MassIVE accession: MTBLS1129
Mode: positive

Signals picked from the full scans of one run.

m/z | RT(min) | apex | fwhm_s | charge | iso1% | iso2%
536.370 | 7.82 | 5.0e4 | 3 | - | - | -
307.264 | 7.85 | 1.3e5 | 3 | 1 | 17 | 2
196.169 | 7.88 | 2.2e5 | 87 | 1 | 11 | -
90.506 | 7.90 | 4.3e4 | 21 | - | - | -
139.987 | 7.92 | 9.9e4 | 24 | - | - | -
532.385 | 7.92 | 5.0e4 | 71 | - | - | -
494.361 | 7.97 | 1.3e6 | 4 | 1 | 20 | -
516.344 | 7.97 | 3.8e5 | 4 | 1 | 20 | -
494.586 | 7.97 | 5.8e4 | 3 | 1 | 10 | -
538.326 | 7.97 | 4.9e4 | 4 | 1 | 23 | -
279.093 | 8.01 | 6.5e4 | 8 | - | - | -
520.378 | 8.01 | 2.5e5 | 4 | 1 | 20 | 4
542.357 | 8.01 | 7.9e4 | 4 | 1 | 23 | -
333.277 | 8.01 | 5.2e4 | 3 | 1 | 21 | -
496.372 | 8.01 | 4.4e4 | 6 | 1 | 22 | -
338.342 | 8.02 | 8.7e4 | 3 | 1 | 21 | -
675.543 | 8.02 | 5.0e4 | 19 | 1 | 34 | -
406.328 | 8.02 | 1.1e5 | 7 | 1 | 19 | -
766.556 | 8.09 | 4.6e4 | 3 | - | - | -
697.524 | 8.13 | 1.5e5 | 3 | 1 | 33 | 6
804.554 | 8.14 | 3.4e6 | 4 | 1 | 46 | 22
725.559 | 8.14 | 1.4e6 | 3 | 1 | 34 | 15
808.582 | 8.14 | 1.3e6 | 4 | 1 | 37 | 20
780.551 | 8.14 | 1.0e6 | 4 | 1 | 33 | -
830.566 | 8.14 | 7.0e5 | 4 | 1 | 37 | 20
778.534 | 8.14 | 3.3e5 | 4 | 1 | 36 | -
828.550 | 8.14 | 1.9e5 | 4 | 1 | 38 | -
768.580 | 8.14 | 1.7e5 | 4 | 1 | 32 | 11
782.851 | 8.14 | 1.7e5 | 4 | 1 | 14 | 2
804.839 | 8.14 | 1.2e5 | 4 | 1 | 10 | 6
802.534 | 8.14 | 7.8e4 | 4 | 1 | 41 | -
794.591 | 8.14 | 6.9e4 | 4 | 1 | 27 | 46
752.526 | 8.14 | 5.3e4 | 4 | - | - | -
725.830 | 8.14 | 5.1e4 | 3 | 1 | 12 | 4
537.338 | 8.14 | 5.0e4 | 12 | 1 | 31 | -
783.074 | 8.14 | 4.5e4 | 4 | 1 | 10 | -
782.570 | 8.14 | 4.1e6 | 4 | 1 | 42 | 10
495.246 | 8.14 | 2.7e5 | 3 | 1 | 17 | 3
473.264 | 8.14 | 2.1e5 | 6 | 1 | 18 | 3
766.563 | 8.14 | 1.3e5 | 4 | 1 | 37 | -
723.531 | 8.14 | 8.3e4 | 4 | 1 | 53 | -
754.539 | 8.14 | 8.2e4 | 4 | 1 | 35 | -
265.253 | 8.14 | 5.6e4 | 4 | 1 | 18 | -
850.555 | 8.14 | 5.6e4 | 7 | 1 | 37 | 16
814.572 | 8.14 | 5.1e4 | 4 | 1 | 34 | -
449.286 | 8.14 | 5.0e4 | 53 | - | - | -
792.575 | 8.14 | 4.6e4 | 4 | - | - | -
483.244 | 8.14 | 4.4e4 | 3 | 1 | 21 | -
872.538 | 8.14 | 4.3e4 | 7 | 1 | 42 | 18
788.564 | 8.15 | 6.0e4 | 3 | 1 | 42 | 45
493.314 | 8.15 | 5.5e4 | 43 | - | - | -
433.270 | 8.15 | 5.1e4 | 13 | 1 | 22 | -
473.276 | 8.22 | 1.1e5 | 3 | - | - | -
451.317 | 8.22 | 5.2e4 | 3 | 1 | 22 | 3
279.093 | 8.51 | 6.1e4 | 1 | - | - | -
304.300 | 8.51 | 4.8e4 | 2 | - | - | -
413.266 | 8.59 | 4.5e5 | 3 | 1 | 19 | 2
391.283 | 8.59 | 6.1e4 | 3 | 1 | 22 | -
338.342 | 8.75 | 3.2e5 | 3 | 1 | 17 | 2
279.092 | 9.00 | 4.5e4 | 1 | - | - | -
279.093 | 9.50 | 5.2e4 | 1 | 1 | 15 | -
279.093 | 10.00 | 5.5e4 | 1 | - | - | -
429.373 | 10.19 | 6.8e4 | 5 | 1 | 43 | 8
369.351 | 10.50 | 4.9e4 | 2 | 1 | 33 | -
279.092 | 10.50 | 4.6e4 | 2 | 1 | 20 | -
124.086 | 10.52 | 5.0e5 | 6 | - | - | -
196.169 | 10.55 | 9.6e4 | 94 | - | - | -
102.127 | 10.55 | 4.3e4 | 6 | 1 | 7 | -
144.984 | 10.58 | 2.2e6 | 2 | - | - | -
146.982 | 10.58 | 9.8e5 | 2 | 1 | 3 | -
145.984 | 10.58 | 7.7e4 | 2 | - | - | -
103.956 | 10.58 | 1.4e6 | 2 | 1 | 1 | 46
493.313 | 10.58 | 9.3e4 | 3 | 1 | 24 | -
537.341 | 10.58 | 8.8e4 | 3 | 1 | 24 | 4
449.285 | 10.58 | 7.8e4 | 3 | 1 | 23 | -
581.366 | 10.58 | 7.5e4 | 2 | 1 | 27 | 6
405.262 | 10.58 | 5.8e4 | 3 | 1 | 20 | -
625.390 | 10.58 | 4.9e4 | 2 | 1 | 30 | 7
413.267 | 10.58 | 4.2e4 | 3 | 1 | 23 | -
165.112 | 10.59 | 4.7e4 | 2 | - | - | -
226.952 | 10.59 | 4.4e4 | 2 | - | - | -
850.552 | 10.59 | 1.1e6 | 1 | 1 | 37 | 7
725.557 | 10.59 | 8.4e5 | 1 | 1 | 34 | 12
876.568 | 10.59 | 3.8e5 | 1 | 1 | 35 | 27
848.538 | 10.59 | 3.2e5 | 1 | 1 | 39 | -
798.543 | 10.59 | 2.7e5 | 2 | - | - | -
874.554 | 10.59 | 1.0e5 | 1 | 1 | 33 | -
783.074 | 10.59 | 4.3e4 | 1 | - | - | -
782.570 | 10.60 | 3.3e6 | 2 | 1 | 45 | -
808.582 | 10.60 | 1.6e6 | 2 | 1 | 40 | -
780.551 | 10.60 | 1.4e6 | 2 | 1 | 36 | -
806.565 | 10.60 | 5.6e5 | 2 | 1 | 36 | -
832.579 | 10.60 | 2.3e5 | 2 | 1 | 35 | -
804.555 | 10.60 | 1.9e5 | 2 | 1 | 34 | -
782.851 | 10.60 | 1.4e5 | 1 | - | - | -
768.580 | 10.60 | 1.3e5 | 2 | - | - | -
834.595 | 10.60 | 1.1e5 | 2 | - | - | -
766.572 | 10.60 | 9.8e4 | 2 | - | - | -
723.495 | 10.60 | 5.6e4 | 2 | - | - | -
349.182 | 10.60 | 5.3e4 | 2 | 1 | 13 | -
